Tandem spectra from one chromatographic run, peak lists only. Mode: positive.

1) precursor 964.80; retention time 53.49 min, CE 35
630.1819|34
638.4332|32
740.5681|36
769.7397|43
777.3132|30
797.1674|28
804.7672|27
810.7924|91
823.0817|27
833.8068|72
840.0840|28
841.4134|38
846.6251|44
872.5096|27
883.4284|100
904.3365|59
918.3524|75
919.5756|27
932.2609|29
940.3923|35
946.5964|35
949.3859|87

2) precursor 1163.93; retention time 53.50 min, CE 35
471.2657|100
533.2604|68
908.7134|22
936.5892|32
995.5858|41
1024.9001|51
1097.5908|77

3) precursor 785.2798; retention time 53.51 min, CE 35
460.4001|5
478.3221|100
713.6533|3
735.9944|3
766.9976|3
767.6441|2

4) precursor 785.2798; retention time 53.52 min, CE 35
251.2500|3
461.6727|4
478.2292|49
479.2745|100
485.5424|2
607.2183|4
649.8353|3
674.7852|4
675.8627|4
677.4312|3
704.5925|14
724.4390|4
750.0767|2
754.0587|2
768.1337|6

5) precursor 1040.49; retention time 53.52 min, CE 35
345.6999|59
532.6742|43
983.0923|100
1008.3221|87
1017.3217|73
1021.8003|16
1038.1581|34

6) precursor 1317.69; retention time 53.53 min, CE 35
1144.8929|100

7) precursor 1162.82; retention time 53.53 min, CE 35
407.8915|66
490.2754|7
728.3929|100
818.8022|39
1123.8715|59
1125.8628|25
1128.8672|21
1160.8562|8

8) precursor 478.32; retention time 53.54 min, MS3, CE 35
450.2813|23
460.3456|100

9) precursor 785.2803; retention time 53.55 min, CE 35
450.2347|3
460.2800|13
478.2155|100
767.0833|3
775.4670|2

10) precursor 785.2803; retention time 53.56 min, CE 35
399.9269|6
450.1288|6
460.3344|4
478.2521|58
479.2705|100
546.5090|16
558.2075|7
582.7319|4
591.9641|17
678.6026|5
698.6959|6
700.3286|5
716.3814|11
720.1063|4
729.2725|5
745.7065|21
749.6668|4
753.6768|12
754.5050|4
764.3399|3
767.5646|5
768.5172|9

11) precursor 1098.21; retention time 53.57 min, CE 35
593.6444|65
594.8302|44
729.3239|74
797.8986|31
816.8677|62
938.5829|10
956.9889|18
985.4188|100
986.3823|39
1055.0272|35

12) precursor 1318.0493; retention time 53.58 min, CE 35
1058.6860|100

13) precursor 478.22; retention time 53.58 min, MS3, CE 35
341.2297|2
450.3318|19
460.3789|100

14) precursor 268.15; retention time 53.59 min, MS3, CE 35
212.0307|100
252.1882|6

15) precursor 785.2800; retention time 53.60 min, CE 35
291.2246|9
348.7986|7
375.2425|6
434.2531|2
436.4789|14
451.5331|9
460.5210|20
461.2120|5
478.4983|99
479.3941|100
505.5980|15
610.8990|3
612.3238|9
641.4986|8
659.5929|12
685.8443|16
725.8912|17
736.5145|10
749.9294|16
754.6020|9
763.5371|19
766.6994|14

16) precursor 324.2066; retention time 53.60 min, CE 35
211.9682|3
268.1203|100

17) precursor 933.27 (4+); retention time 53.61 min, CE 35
741.5482|22
776.3460|34
819.8210|31
833.3835|26
872.1095|23
912.2991|30
982.9374|45
983.7830|23
1034.3411|27
1080.6758|41
1081.7716|32
1089.4467|50
1090.3414|27
1096.1151|31
1124.8684|94
1125.6172|39
1220.5530|21
1367.6858|30
1911.4674|77
1940.6678|100
1949.4343|58
1950.6249|39

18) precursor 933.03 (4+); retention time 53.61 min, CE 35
740.9977|16
776.7490|15
805.0911|15
871.9948|19
876.4268|14
882.8672|7
912.1909|10
918.5052|11
983.3165|18
1034.0818|11
1080.8542|11
1089.3701|20
1096.3116|15
1125.1367|36
1156.6591|7
1923.4108|10
1928.1637|11
1954.7714|11
1974.9508|10
1981.9923|8
1986.6765|7
1992.2836|100

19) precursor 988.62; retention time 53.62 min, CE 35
364.9447|64
532.2032|99
556.8359|36
610.0591|36
640.4841|39
695.6196|18
703.3605|22
777.3494|52
799.5764|41
818.6176|33
848.2244|77
854.5635|73
865.4825|33
869.4824|100
882.7186|18
898.4939|40
943.4438|94
949.6602|19
951.9890|100
966.1057|22
968.8853|51
970.5331|59

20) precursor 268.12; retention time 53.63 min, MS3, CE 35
212.1729|100
252.2015|4

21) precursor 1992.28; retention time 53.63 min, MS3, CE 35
1788.2542|4
1797.2415|7
1822.6716|6
1846.0957|12
1877.0627|9
1885.3911|5
1887.8577|69
1895.0591|12
1925.7195|4
1935.1611|5
1941.5037|41
1951.6475|6
1953.1379|11
1956.2229|5
1958.2551|20
1968.2927|8
1973.8523|9
1975.7927|32
1977.3655|5
1979.1560|5
1980.8425|48
1989.3254|100

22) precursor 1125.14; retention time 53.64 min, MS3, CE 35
338.0655|13
369.7645|7
444.4779|14
508.7234|10
630.1007|11
724.4757|8
740.4606|14
794.7447|49
828.8401|14
882.8242|15
895.5483|6
927.8307|8
980.7073|42
1002.0712|10
1003.2067|36
1026.4487|14
1046.3075|27
1049.0908|10
1065.8701|13
1076.1182|100
1080.7238|16
1081.8721|16

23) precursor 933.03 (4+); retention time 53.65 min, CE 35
444.1700|21
740.9732|27
872.1266|25
876.5026|24
911.8902|27
917.8261|34
983.4578|26
990.2540|23
1034.0978|39
1060.9558|44
1080.8331|62
1081.9237|26
1089.6401|81
1124.7372|100
1125.5850|28
1367.6542|32
1893.5985|28
1937.9105|25
1946.0831|26
1947.8396|54
1961.6730|28
1990.4601|88

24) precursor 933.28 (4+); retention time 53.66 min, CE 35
444.1412|45
750.4108|43
833.5470|40
868.5492|35
872.0883|43
883.6096|43
918.3517|39
982.9745|91
983.7280|31
1024.1050|33
1034.1787|46
1080.8895|55
1089.4913|80
1090.4774|54
1095.9144|33
1124.5465|87
1125.4574|100
1162.3689|39
1367.6111|33
1948.3661|47
1965.8601|55
1977.6633|43

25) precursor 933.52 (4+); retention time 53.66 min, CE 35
820.7052|6
872.5422|6
883.1816|7
904.4512|6
918.1059|8
982.9689|16
983.6136|11
1033.9147|8
1060.3113|8
1080.9855|10
1081.8788|18
1089.7394|11
1124.7096|19
1125.6588|12
1367.6028|7
1899.7014|20
1946.9031|100
1952.4269|35
1957.0099|9
1959.8468|17
1968.8942|37
1977.0780|7

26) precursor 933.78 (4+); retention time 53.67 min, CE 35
684.5951|17
776.9625|16
834.0045|35
846.2984|22
872.1100|33
883.1951|25
983.3213|25
1060.5569|21
1080.6820|26
1081.7863|41
1089.7957|100
1096.1403|23
1119.8276|27
1125.1265|46
1126.0415|29
1162.2155|19
1181.8521|17
1220.5918|16
1368.7640|21
1859.8212|46
1934.3077|28
1948.3738|92

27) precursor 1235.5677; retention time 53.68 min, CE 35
480.0348|26
496.2297|50
527.7350|14
565.5225|30
646.6396|35
647.4739|73
731.0552|31
919.3733|100
1075.9623|40

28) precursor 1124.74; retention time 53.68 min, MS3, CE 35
498.3694|32
593.5547|29
641.0841|62
723.7846|100
743.8584|24
776.4774|74
815.4995|49
846.3433|22
866.5579|19
882.7577|24
915.2224|29
918.2238|33
964.6519|75
993.5560|38
994.4197|23
1000.5652|29
1040.7271|28
1051.7737|32
1081.8334|23
1082.4607|22
1097.5938|27
1107.1599|62

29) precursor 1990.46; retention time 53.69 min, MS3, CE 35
718.0073|6
1754.3677|12
1807.0366|20
1809.9705|7
1816.8054|4
1853.2114|3
1860.2588|13
1882.0293|3
1902.4277|4
1904.5715|5
1930.0198|4
1930.8020|7
1932.3215|6
1943.1204|100
1955.7407|9
1966.6570|5
1969.6345|3
1970.4905|6
1973.0647|4
1979.9050|6
1983.0022|5
1987.2361|6

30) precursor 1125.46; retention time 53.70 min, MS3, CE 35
481.7211|7
522.3215|21
593.4752|20
723.5156|8
724.3082|27
749.8260|23
813.8047|29
859.5646|39
893.5748|8
919.5487|41
928.5901|8
929.5234|22
965.9142|5
994.0261|36
994.6538|63
999.1488|50
1003.0820|46
1059.7601|66
1060.3817|32
1065.8804|8
1081.1384|100
1097.8210|44

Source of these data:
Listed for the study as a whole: food metagenome, blank sample
MS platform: LTQ-FT (Thermo Fisher Scientific)
Sample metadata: organism: food metagenome; food: Pork sausage Vienna
Study: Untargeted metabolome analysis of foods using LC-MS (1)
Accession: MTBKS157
